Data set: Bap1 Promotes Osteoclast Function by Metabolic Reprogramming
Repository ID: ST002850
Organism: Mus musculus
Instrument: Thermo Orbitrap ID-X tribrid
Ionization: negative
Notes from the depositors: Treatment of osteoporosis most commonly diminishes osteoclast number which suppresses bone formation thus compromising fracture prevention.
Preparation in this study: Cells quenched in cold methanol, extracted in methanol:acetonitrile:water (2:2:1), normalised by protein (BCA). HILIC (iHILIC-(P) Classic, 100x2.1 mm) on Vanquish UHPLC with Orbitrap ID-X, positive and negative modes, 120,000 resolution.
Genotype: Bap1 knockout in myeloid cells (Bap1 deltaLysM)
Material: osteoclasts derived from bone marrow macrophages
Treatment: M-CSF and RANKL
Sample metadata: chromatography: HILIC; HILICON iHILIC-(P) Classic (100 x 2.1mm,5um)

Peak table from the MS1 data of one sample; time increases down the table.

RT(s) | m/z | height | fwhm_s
376 | 215.067 | 4.5e3 | 9
376 | 513.124 | 4.1e3 | 7
376 | 186.041 | 3.7e3 | 9
376 | 155.046 | 3.3e3 | 63
376 | 404.104 | 2.8e3 | 7
376 | 323.054 | 2.2e3 | 14
376 | 363.983 | 2.2e3 | 9
376 | 154.087 | 2.1e3 | 41
376 | 321.087 | 1.7e3 | 9
376 | 363.090 | 1.7e3 | 7
376 | 165.067 | 1.5e3 | 27
376 | 253.014 | 1.2e3 | 9
378 | 104.035 | 3.3e4 | 7
378 | 304.044 | 7.2e3 | 11
378 | 272.089 | 4.1e3 | 13
378 | 304.061 | 3.3e3 | 11
378 | 363.098 | 2.8e3 | 11
378 | 343.020 | 2.0e3 | 16
378 | 192.988 | 1.7e3 | 7
378 | 171.010 | 1.4e3 | 7
378 | 259.119 | 1.3e3 | 16
380 | 80.965 | 1.2e4 | 7
380 | 323.016 | 6.3e3 | 9
380 | 166.015 | 5.5e3 | 11
380 | 95.962 | 4.7e3 | 13
380 | 81.046 | 3.6e3 | 58
380 | 193.035 | 3.4e3 | 18
380 | 354.072 | 1.9e3 | 9
380 | 201.113 | 1.6e3 | 16
380 | 168.050 | 1.6e3 | 25
382 | 78.959 | 3.5e4 | 11
382 | 647.067 | 3.1e4 | 9
382 | 112.052 | 3.0e4 | 23
382 | 76.970 | 2.1e4 | 9
382 | 343.091 | 1.8e4 | 9
382 | 75.009 | 1.8e4 | 14
382 | 91.030 | 1.8e4 | 14
382 | 95.980 | 1.8e4 | 34
382 | 111.020 | 1.5e4 | 13
382 | 242.080 | 1.3e4 | 11
382 | 117.019 | 1.3e4 | 16
382 | 495.044 | 1.2e4 | 7
382 | 93.001 | 1.2e4 | 54
382 | 506.097 | 1.1e4 | 9
382 | 168.043 | 1.0e4 | 11
382 | 514.056 | 9.8e3 | 7
382 | 225.065 | 8.3e3 | 11
382 | 264.109 | 7.3e3 | 9
382 | 296.045 | 7.3e3 | 9
382 | 306.050 | 6.8e3 | 9
382 | 119.025 | 6.3e3 | 32
382 | 122.985 | 6.1e3 | 13
382 | 96.009 | 5.5e3 | 60
382 | 171.103 | 5.5e3 | 23
382 | 228.064 | 5.1e3 | 13
382 | 229.083 | 4.8e3 | 13
382 | 207.015 | 4.3e3 | 9
382 | 216.981 | 3.8e3 | 9
382 | 233.078 | 3.8e3 | 14
382 | 141.020 | 3.7e3 | 18
382 | 185.082 | 3.7e3 | 18
382 | 80.757 | 3.3e3 | 9
382 | 456.068 | 3.1e3 | 7
382 | 266.999 | 2.8e3 | 5
382 | 156.030 | 2.7e3 | 14
382 | 252.073 | 2.5e3 | 5
382 | 107.934 | 2.4e3 | 36
382 | 134.865 | 2.4e3 | 36
382 | 214.833 | 2.3e3 | 27
382 | 630.116 | 2.1e3 | 7
382 | 448.041 | 2.1e3 | 13
382 | 145.041 | 2.0e3 | 34
382 | 152.012 | 1.9e3 | 11
382 | 242.176 | 1.9e3 | 22
382 | 153.030 | 1.8e3 | 27
382 | 99.028 | 1.8e3 | 25
382 | 270.102 | 1.7e3 | 16
382 | 129.092 | 1.7e3 | 36
382 | 90.028 | 1.6e3 | 14
382 | 135.945 | 1.5e3 | 63
382 | 122.044 | 1.5e3 | 32
382 | 156.001 | 1.4e3 | 20
382 | 213.186 | 1.3e3 | 22
382 | 158.036 | 1.3e3 | 20
382 | 167.046 | 1.2e3 | 13
383 | 93.009 | 3.2e4 | 29
383 | 647.060 | 2.9e4 | 9
383 | 130.087 | 2.5e4 | 16
383 | 76.970 | 1.8e4 | 22
383 | 345.010 | 1.6e4 | 11
383 | 87.009 | 1.4e4 | 27
383 | 506.092 | 1.2e4 | 9
383 | 251.079 | 1.2e4 | 7
383 | 125.900 | 1.2e4 | 62
383 | 401.006 | 1.1e4 | 9
383 | 321.130 | 1.1e4 | 7
383 | 194.906 | 1.0e4 | 16
383 | 114.936 | 1.0e4 | 23
383 | 269.090 | 8.1e3 | 7
383 | 144.975 | 7.9e3 | 23
383 | 103.040 | 7.5e3 | 32
383 | 251.004 | 6.2e3 | 9
383 | 211.001 | 6.2e3 | 16
383 | 170.997 | 5.4e3 | 24
383 | 172.958 | 5.4e3 | 22
383 | 68.014 | 5.2e3 | 25
383 | 493.024 | 4.9e3 | 7
383 | 156.946 | 4.6e3 | 30
383 | 160.949 | 3.9e3 | 20
383 | 352.070 | 3.7e3 | 7
383 | 118.041 | 3.6e3 | 65
383 | 279.029 | 3.5e3 | 9
383 | 321.040 | 3.3e3 | 14
383 | 99.926 | 2.9e3 | 20
383 | 349.025 | 2.8e3 | 14
383 | 149.047 | 2.8e3 | 27
383 | 210.008 | 2.8e3 | 13
383 | 80.758 | 2.7e3 | 9
383 | 205.072 | 2.6e3 | 14
383 | 198.954 | 2.6e3 | 22
383 | 133.052 | 2.6e3 | 11
383 | 215.093 | 2.4e3 | 11
383 | 162.031 | 2.1e3 | 14
383 | 167.035 | 2.1e3 | 11
383 | 177.040 | 2.0e3 | 16
383 | 144.057 | 2.0e3 | 22
383 | 103.015 | 2.0e3 | 34
383 | 185.118 | 1.9e3 | 23
383 | 112.004 | 1.9e3 | 23
383 | 83.014 | 1.7e3 | 18
383 | 161.010 | 1.7e3 | 11
383 | 68.996 | 1.7e3 | 13
383 | 134.036 | 1.7e3 | 18
383 | 172.063 | 1.6e3 | 13
383 | 172.098 | 1.3e3 | 14
385 | 101.024 | 3.5e4 | 5
385 | 168.991 | 2.5e4 | 9
385 | 91.030 | 2.1e4 | 14
385 | 253.050 | 1.2e4 | 11
385 | 129.019 | 1.0e4 | 14
385 | 82.041 | 7.2e3 | 14
385 | 346.056 | 6.6e3 | 20
385 | 90.010 | 6.6e3 | 63
385 | 132.868 | 3.8e3 | 38
385 | 134.894 | 2.5e3 | 11
385 | 115.076 | 1.9e3 | 20
385 | 94.993 | 1.8e3 | 22
385 | 111.045 | 1.7e3 | 22
385 | 185.154 | 1.5e3 | 16
385 | 117.929 | 1.3e3 | 22
385 | 200.986 | 1.2e3 | 7
387 | 98.025 | 2.5e4 | 14
387 | 97.041 | 8.9e3 | 27
387 | 185.057 | 8.8e3 | 11
387 | 141.067 | 5.3e3 | 11
387 | 116.959 | 2.6e3 | 29
387 | 179.056 | 2.4e3 | 18
387 | 132.057 | 2.4e3 | 16
387 | 167.058 | 2.0e3 | 36
387 | 161.082 | 1.7e3 | 29
387 | 117.046 | 1.5e3 | 11
387 | 158.046 | 1.3e3 | 22
389 | 229.012 | 3.0e4 | 9
389 | 203.067 | 2.3e4 | 9
389 | 236.031 | 2.0e4 | 9
389 | 538.087 | 1.4e4 | 7
389 | 100.986 | 1.3e4 | 23
389 | 133.014 | 1.1e4 | 9
389 | 116.928 | 1.1e4 | 23
389 | 300.049 | 1.0e4 | 13
389 | 214.043 | 8.6e3 | 7
389 | 159.030 | 7.9e3 | 9
389 | 154.947 | 6.4e3 | 34
389 | 235.954 | 3.0e3 | 14
389 | 88.988 | 1.8e3 | 25
389 | 169.062 | 1.7e3 | 39
389 | 103.999 | 1.7e3 | 18
389 | 156.041 | 1.6e3 | 22
389 | 148.044 | 1.5e3 | 16
389 | 141.092 | 1.5e3 | 23
391 | 171.041 | 3.0e4 | 9
391 | 201.099 | 1.8e4 | 9
391 | 189.052 | 1.6e4 | 7
391 | 239.034 | 1.4e4 | 7
391 | 140.012 | 1.0e4 | 7
391 | 152.996 | 9.1e3 | 7
391 | 215.045 | 5.3e3 | 7
391 | 96.960 | 5.0e3 | 27
391 | 94.983 | 4.9e3 | 18
391 | 313.035 | 4.2e3 | 7
391 | 124.052 | 2.2e3 | 40
391 | 105.019 | 2.1e3 | 18
391 | 274.104 | 1.9e3 | 7
391 | 240.045 | 1.8e3 | 9
391 | 144.030 | 1.7e3 | 9
391 | 248.973 | 1.4e3 | 36
392 | 421.004 | 9.7e3 | 5
392 | 324.051 | 8.5e3 | 7
392 | 173.093 | 7.9e3 | 7
392 | 140.917 | 5.6e3 | 9
392 | 610.062 | 3.6e3 | 11
394 | 312.025 | 2.8e4 | 7
394 | 88.040 | 2.0e4 | 11
394 | 307.115 | 2.0e4 | 9
394 | 83.025 | 1.2e4 | 16
394 | 122.907 | 1.1e4 | 7
394 | 507.976 | 6.1e3 | 11
394 | 304.526 | 4.3e3 | 7
394 | 280.035 | 3.9e3 | 7
394 | 308.057 | 3.8e3 | 16
394 | 182.997 | 2.5e3 | 34
396 | 405.093 | 8.1e3 | 13
396 | 405.089 | 6.7e3 | 11
396 | 605.959 | 5.9e3 | 7
396 | 439.084 | 2.8e3 | 9
396 | 78.961 | 2.2e3 | 7
396 | 378.013 | 1.3e3 | 11
398 | 194.951 | 1.6e4 | 13
398 | 412.884 | 1.3e4 | 13
398 | 334.880 | 8.4e3 | 14
398 | 176.932 | 7.0e3 | 11
398 | 414.847 | 6.3e3 | 14
398 | 96.963 | 5.9e3 | 14
398 | 496.866 | 4.2e3 | 13
398 | 644.911 | 3.4e3 | 9
398 | 475.992 | 2.8e3 | 11
398 | 194.958 | 2.4e3 | 7
398 | 134.943 | 2.3e3 | 22
398 | 96.998 | 2.0e3 | 11
398 | 160.929 | 1.6e3 | 13
398 | 96.684 | 1.4e3 | 14
400 | 488.874 | 2.0e4 | 9
400 | 488.880 | 1.8e4 | 11
400 | 80.963 | 1.3e4 | 13
400 | 512.826 | 1.2e4 | 14
400 | 512.819 | 1.1e4 | 14
400 | 586.856 | 1.0e4 | 11
400 | 173.497 | 7.9e3 | 5
400 | 412.879 | 7.7e3 | 14
400 | 132.946 | 7.4e3 | 14
400 | 586.848 | 6.3e3 | 9
400 | 178.940 | 6.1e3 | 11
400 | 225.099 | 5.4e3 | 13
400 | 382.548 | 4.8e3 | 5
400 | 608.838 | 4.6e3 | 11
400 | 510.856 | 3.8e3 | 14
400 | 439.088 | 3.0e3 | 13
400 | 398.026 | 2.8e3 | 9
400 | 73.231 | 2.6e3 | 11
400 | 392.906 | 2.5e3 | 7
400 | 73.231 | 2.1e3 | 13
400 | 97.256 | 1.5e3 | 11
401 | 610.802 | 1.8e4 | 13
401 | 174.947 | 1.6e4 | 18
401 | 194.941 | 1.2e4 | 11
401 | 314.906 | 1.0e4 | 13
401 | 198.918 | 7.6e3 | 16
401 | 236.903 | 7.4e3 | 18
401 | 510.862 | 6.9e3 | 13
401 | 414.843 | 4.7e3 | 14
401 | 140.976 | 4.1e3 | 14
401 | 160.025 | 4.0e3 | 31
401 | 176.931 | 3.5e3 | 7
401 | 326.989 | 2.4e3 | 27
401 | 78.961 | 2.3e3 | 18
401 | 156.936 | 1.4e3 | 25
401 | 406.074 | 1.3e3 | 16
403 | 607.072 | 1.5e4 | 11
403 | 610.794 | 7.9e3 | 14
403 | 382.552 | 4.4e3 | 9
403 | 273.039 | 3.3e3 | 7
403 | 243.028 | 2.1e3 | 7
403 | 444.034 | 1.6e3 | 22
403 | 272.934 | 1.6e3 | 14
403 | 135.971 | 1.4e3 | 9
405 | 216.928 | 1.6e4 | 16
405 | 334.879 | 9.3e3 | 20
405 | 78.961 | 8.7e3 | 20
405 | 96.973 | 8.6e3 | 20
405 | 118.951 | 8.4e3 | 20
405 | 303.035 | 7.1e3 | 9
405 | 429.060 | 6.4e3 | 9
405 | 67.343 | 5.4e3 | 11
405 | 180.952 | 5.1e3 | 22
405 | 704.055 | 4.3e3 | 9
405 | 308.058 | 4.1e3 | 14
405 | 704.044 | 3.0e3 | 7
405 | 165.019 | 2.1e3 | 14
405 | 178.884 | 1.5e3 | 14
407 | 179.056 | 3.0e4 | 7
407 | 163.025 | 2.3e4 | 11
407 | 210.028 | 2.2e4 | 9
407 | 67.342 | 9.1e3 | 9
407 | 347.040 | 3.4e3 | 7
407 | 197.895 | 3.1e3 | 20
407 | 136.962 | 3.0e3 | 15
407 | 67.342 | 2.6e3 | 9
407 | 192.018 | 2.1e3 | 7
407 | 221.030 | 1.9e3 | 9
407 | 99.008 | 1.5e3 | 7
409 | 93.009 | 2.1e4 | 9
409 | 112.051 | 1.6e4 | 20
409 | 481.060 | 8.7e3 | 11
409 | 230.991 | 7.6e3 | 11
409 | 201.051 | 4.3e3 | 13
409 | 290.099 | 2.5e3 | 11
409 | 334.125 | 1.9e3 | 11
409 | 133.051 | 1.5e3 | 28
410 | 146.046 | 2.1e4 | 7
410 | 132.030 | 1.6e4 | 7
410 | 133.017 | 1.4e4 | 13
410 | 221.984 | 1.0e4 | 7
410 | 110.985 | 1.0e4 | 7
410 | 275.022 | 5.1e3 | 7
410 | 130.062 | 5.0e3 | 18
410 | 433.943 | 2.3e3 | 9
412 | 128.035 | 2.9e4 | 11
412 | 711.120 | 1.6e4 | 9
412 | 161.045 | 1.3e4 | 13
412 | 152.986 | 1.2e4 | 6
412 | 342.061 | 1.1e4 | 9
412 | 239.077 | 1.0e4 | 11
412 | 335.965 | 7.4e3 | 9
412 | 140.015 | 6.6e3 | 13
412 | 96.977 | 6.5e3 | 15
412 | 152.002 | 6.1e3 | 9
412 | 308.099 | 5.9e3 | 11
412 | 219.978 | 5.6e3 | 9
412 | 321.063 | 5.4e3 | 7
412 | 259.971 | 5.0e3 | 15
412 | 277.033 | 5.0e3 | 9
412 | 133.018 | 4.6e3 | 11
412 | 133.019 | 4.6e3 | 11
412 | 140.008 | 4.4e3 | 7
412 | 222.062 | 4.1e3 | 11
412 | 260.089 | 4.0e3 | 13
412 | 68.127 | 4.0e3 | 7
412 | 574.964 | 2.8e3 | 7
412 | 715.981 | 2.1e3 | 5
412 | 379.008 | 1.9e3 | 7
412 | 357.947 | 1.8e3 | 9
412 | 496.207 | 1.8e3 | 7
412 | 219.062 | 1.6e3 | 11
412 | 225.062 | 1.6e3 | 7
414 | 281.031 | 2.2e4 | 9
414 | 306.066 | 2.2e4 | 9
414 | 68.127 | 1.7e4 | 9
414 | 290.088 | 1.6e4 | 9
414 | 711.111 | 1.3e4 | 9
414 | 229.012 | 1.0e4 | 13
414 | 71.014 | 3.9e3 | 28
414 | 754.163 | 3.9e3 | 9
414 | 68.239 | 3.6e3 | 7
414 | 161.994 | 3.5e3 | 13
414 | 635.124 | 3.4e3 | 11
414 | 231.028 | 2.9e3 | 9
414 | 303.013 | 2.5e3 | 7
414 | 320.076 | 2.2e3 | 7
414 | 223.994 | 2.2e3 | 15
414 | 99.007 | 1.7e3 | 73
414 | 297.955 | 1.7e3 | 11
414 | 254.034 | 1.6e3 | 18
414 | 72.993 | 1.6e3 | 32
414 | 400.990 | 1.4e3 | 7
416 | 152.986 | 1.6e4 | 9
416 | 68.128 | 1.3e4 | 11
416 | 101.024 | 1.0e4 | 6
416 | 140.015 | 7.3e3 | 11
416 | 228.063 | 4.1e3 | 9
416 | 426.162 | 2.9e3 | 11
416 | 217.989 | 2.4e3 | 15
416 | 747.269 | 2.3e3 | 22
416 | 246.073 | 2.2e3 | 15
416 | 203.067 | 2.2e3 | 15
418 | 324.529 | 3.4e4 | 11
418 | 420.022 | 1.1e4 | 11
418 | 325.031 | 6.0e3 | 11
418 | 68.128 | 5.9e3 | 7
418 | 650.069 | 5.8e3 | 11
418 | 236.988 | 3.6e3 | 18
418 | 160.519 | 1.7e3 | 7
418 | 146.009 | 1.4e3 | 7
420 | 112.052 | 2.7e4 | 18
420 | 326.067 | 1.9e4 | 9
420 | 114.936 | 7.8e3 | 31
420 | 147.030 | 5.4e3 | 26
420 | 142.016 | 3.5e3 | 5
420 | 390.098 | 2.7e3 | 7
420 | 325.078 | 2.7e3 | 15
420 | 344.027 | 2.4e3 | 9
420 | 698.126 | 2.2e3 | 7
420 | 314.966 | 1.6e3 | 11
420 | 97.030 | 1.5e3 | 71
420 | 174.986 | 1.4e3 | 60
421 | 121.041 | 1.7e4 | 36
421 | 125.899 | 7.8e3 | 69
421 | 173.496 | 6.7e3 | 11
421 | 188.056 | 4.3e3 | 13
421 | 665.016 | 3.5e3 | 9
421 | 259.014 | 2.8e3 | 11
